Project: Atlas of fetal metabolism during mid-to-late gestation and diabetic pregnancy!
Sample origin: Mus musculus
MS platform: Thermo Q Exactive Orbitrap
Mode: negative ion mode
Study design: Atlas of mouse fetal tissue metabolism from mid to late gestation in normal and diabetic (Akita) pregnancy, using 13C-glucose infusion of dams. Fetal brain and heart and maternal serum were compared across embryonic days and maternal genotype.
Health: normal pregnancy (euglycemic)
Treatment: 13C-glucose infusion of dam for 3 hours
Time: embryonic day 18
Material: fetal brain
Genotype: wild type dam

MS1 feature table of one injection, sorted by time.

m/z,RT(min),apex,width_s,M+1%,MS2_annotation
134.0162,8.98,2.4e6,9,-,
221.0592,8.98,2.1e6,16,20,
366.1079,8.98,1.1e6,16,-,
193.0342,8.98,1.1e6,16,8,
229.0110,8.98,6.5e5,16,19,
322.0438,8.98,3.9e5,16,-,
379.0068,8.98,3.1e5,16,-,
400.9886,8.98,2.8e5,16,-,
246.0724,8.98,2.5e5,16,-,
297.9546,8.98,2.2e5,19,-,
342.0562,8.98,2.1e5,19,-,
219.9771,8.98,2.0e5,28,-,
277.0323,9.03,2.1e7,15,7,
135.0284,9.03,5.0e6,31,-,
237.9879,9.03,3.5e6,19,2,
395.0625,9.03,7.0e5,25,14,
319.0360,9.03,6.3e5,12,-,
355.0095,9.03,5.1e5,19,-,
140.9160,9.03,3.5e5,19,-,
259.9700,9.03,3.3e5,19,-,
178.9910,9.03,3.0e5,19,-,
397.0783,9.03,2.7e5,22,-,
364.0644,9.03,2.7e5,16,-,
252.9236,9.03,2.4e5,25,-,
179.0549,9.08,3.4e7,19,7,
96.9682,9.08,1.6e7,22,-,
259.0218,9.08,4.4e6,22,16,
174.9457,9.08,2.2e6,19,-,
285.0182,9.08,1.7e6,15,6,
359.1187,9.08,7.8e5,19,14,
161.0442,9.08,5.7e5,22,7,
284.0218,9.08,4.4e5,15,-,
238.8935,9.08,4.1e5,15,-,
262.0319,9.08,3.7e5,22,-,
335.9648,9.08,3.7e5,19,-,
265.0420,9.08,3.7e5,22,-,
404.0523,9.08,3.5e5,22,-,
220.8828,9.08,2.9e5,15,-,
357.9466,9.08,2.7e5,22,-,
71.0123,9.08,2.0e5,12,-,
194.9454,9.14,1.8e7,18,-,
176.9348,9.14,5.5e6,18,-,
254.9126,9.14,2.3e6,22,-,
321.0624,9.14,2.3e6,18,32,
356.9985,9.14,1.9e6,18,19,
320.0661,9.14,5.1e5,15,-,
236.9018,9.14,3.5e5,18,-,
133.0077,9.14,3.1e5,25,-,
560.1386,9.14,2.8e5,15,15,
196.9496,9.14,2.7e5,18,-,
133.0550,9.14,2.0e5,12,-,
133.0128,9.18,5.2e7,19,-,
134.0162,9.18,1.5e7,22,3,
135.0196,9.18,8.7e6,22,2,
115.0023,9.18,3.6e6,22,-,
292.9228,9.18,2.8e6,19,-,
445.0519,9.18,2.3e6,19,12,
116.0056,9.18,7.6e5,22,-,
334.8788,9.18,4.8e5,19,-,
117.0089,9.18,4.1e5,12,-,
216.9274,9.18,3.5e5,28,-,
314.9046,9.18,3.1e5,25,-,
275.0212,9.18,3.0e5,16,-,
299.0142,9.18,2.9e5,28,-,
316.9532,9.18,2.8e5,19,28,
314.8793,9.18,2.2e5,25,-,
387.0090,9.24,5.9e5,16,41,
133.0529,9.24,5.0e5,16,12,
132.9713,9.24,4.4e5,16,-,
133.0087,9.24,3.7e5,19,-,
132.9966,9.24,3.7e5,22,-,
230.9902,9.24,3.2e5,19,-,
133.0070,9.24,3.2e5,19,-,
133.0181,9.24,3.1e5,22,-,
168.9895,9.24,2.8e5,22,-,
289.0324,9.29,1.3e6,19,-,
290.0357,9.29,4.9e5,19,-,
133.0283,9.29,3.4e5,13,-,
291.0391,9.29,3.3e5,19,-,
292.0425,9.29,2.4e5,19,-,
189.0505,9.34,5.1e5,19,11,
319.0429,9.34,2.2e5,22,25,
207.0137,9.40,4.4e6,35,6,
135.0284,9.45,6.6e6,32,4,
565.0461,9.50,2.8e6,20,39,
568.0562,9.50,5.6e5,20,48,
314.0181,9.50,3.9e5,26,8,
571.0662,9.50,3.0e5,20,15,
665.2132,9.50,2.1e5,29,34,
404.0129,9.50,2.1e5,16,-,
426.0214,9.56,9.1e5,26,14,
195.9910,9.56,8.9e5,20,4,
603.9640,9.56,2.9e5,23,15,
500.9707,9.56,2.1e5,20,14,
505.9869,9.61,1.1e7,20,13,
402.9939,9.61,3.4e6,20,12,
527.9558,9.61,2.4e6,23,27,
263.4748,9.61,1.4e6,23,24,
362.0501,9.61,4.4e5,20,12,
516.9716,9.61,2.4e5,20,39,
241.0112,9.67,5.9e5,20,7,
356.9986,9.72,4.0e5,13,17,
259.0219,9.78,3.4e6,20,17,
241.0588,9.78,1.2e6,30,7,
265.0421,9.78,2.7e5,20,-,
262.0320,9.78,2.6e5,20,-,
563.1116,9.83,1.0e6,16,32,
401.0594,9.88,5.7e6,20,13,
151.0368,9.88,2.1e6,16,11,
130.0314,9.88,6.3e5,16,-,
461.0261,9.88,3.2e5,23,17,
511.1037,9.88,2.5e5,16,21,
303.0827,9.94,2.3e7,20,13,
285.0723,9.94,3.5e6,20,13,
607.1726,9.94,3.3e6,16,27,C22H31N4O16-
489.0751,9.94,1.1e6,16,23,
325.0644,9.94,5.2e5,23,13,
184.9843,9.94,5.1e5,33,10,
96.9683,9.99,1.5e6,20,-,
402.0099,9.99,5.8e5,20,9,
166.0531,10.11,8.0e5,39,-,
289.0673,10.11,5.1e5,23,11,
146.0445,10.11,3.9e5,23,7,
190.0346,10.11,3.6e5,20,7,
305.0682,10.21,1.1e6,16,25,
236.0227,10.21,4.7e5,16,10,
353.0037,10.21,3.8e5,16,8,
709.1190,10.21,2.3e5,20,26,
611.1432,10.27,5.2e6,16,28,
633.1260,10.27,4.9e5,20,27,
88.9866,10.33,4.6e5,20,-,
261.0723,10.38,8.6e5,13,12,
247.0566,10.38,2.5e5,17,12,
246.0613,10.38,2.4e5,13,-,
166.9739,10.38,2.1e5,17,9,
194.9265,10.49,1.2e6,17,-,
270.9249,10.49,5.6e5,14,-,
174.9363,10.49,4.4e5,14,-,
194.9357,10.49,2.4e5,14,-,
118.9407,10.49,2.2e5,20,-,
98.9545,10.49,2.1e5,14,-,
216.9087,10.49,1.9e5,14,-,
96.9587,10.55,3.7e6,14,-,
482.9600,10.61,1.8e6,24,13,
442.0160,10.61,1.0e6,24,12,
504.9282,10.61,4.6e5,24,24,
251.9611,10.61,2.8e5,24,23,
173.0080,10.66,1.0e6,21,-,
174.0113,10.66,3.6e5,21,-,
129.0180,10.66,3.6e5,21,-,
175.0148,10.66,2.9e5,17,-,
191.0186,10.72,1.7e7,28,-,
192.0220,10.72,6.2e6,28,-,
193.0252,10.72,5.0e6,28,-,
194.0287,10.72,1.6e6,28,-,
111.0074,10.72,5.1e5,28,-,
195.0322,10.72,4.2e5,28,17,
294.9927,10.72,2.5e5,24,32,
338.9879,10.84,8.6e5,31,21,C6H13O12P2-
481.9761,10.95,4.1e5,24,11,
129.0180,11.54,4.5e5,21,6,
579.0256,11.54,2.5e5,21,27,
173.0080,11.54,2.3e5,21,-,
521.9820,11.65,3.3e5,32,13,
172.9568,11.95,1.0e6,69,-,
166.0531,12.01,9.5e5,114,-,
145.0969,12.12,8.1e6,17,6,
116.9272,12.12,1.1e6,34,-,
319.0627,12.12,7.9e5,17,-,
169.0970,12.12,3.9e5,23,8,
185.0895,12.12,3.4e5,20,6,
313.1851,12.12,3.1e5,17,12,
265.0566,12.12,2.3e5,17,8,
194.9048,12.17,1.1e6,38,-,
320.0615,12.33,5.2e7,19,12,
302.0511,12.33,1.0e7,19,13,
342.0432,12.33,1.4e6,29,13,C11H13NNaO10-
663.1135,12.33,9.9e5,19,25,
424.0351,12.33,3.4e5,19,15,
418.0388,12.33,2.9e5,19,11,
110.0232,12.33,2.7e5,19,-,
146.0444,12.33,2.3e5,19,7,
685.0961,12.33,2.0e5,19,26,
159.5263,12.38,3.0e6,16,12,
641.1304,12.38,2.7e6,16,28,
240.0506,12.38,1.0e6,19,11,
419.9866,12.38,6.9e5,19,20,
216.0503,12.38,5.3e5,19,10,
320.0812,12.38,3.0e5,19,-,
128.5259,12.38,3.0e5,19,-,
319.9108,12.38,2.9e5,22,13,
320.0463,12.38,2.7e5,16,-,
320.0771,12.43,2.1e5,22,-,
128.9955,12.49,3.9e5,175,-,
364.0254,12.49,2.6e5,33,16,
494.1728,12.55,2.3e5,20,20,
173.1032,12.66,3.9e6,27,9,
194.9048,12.66,7.7e5,66,-,
131.0812,12.66,2.6e5,27,5,
195.0853,12.71,5.1e5,31,9,
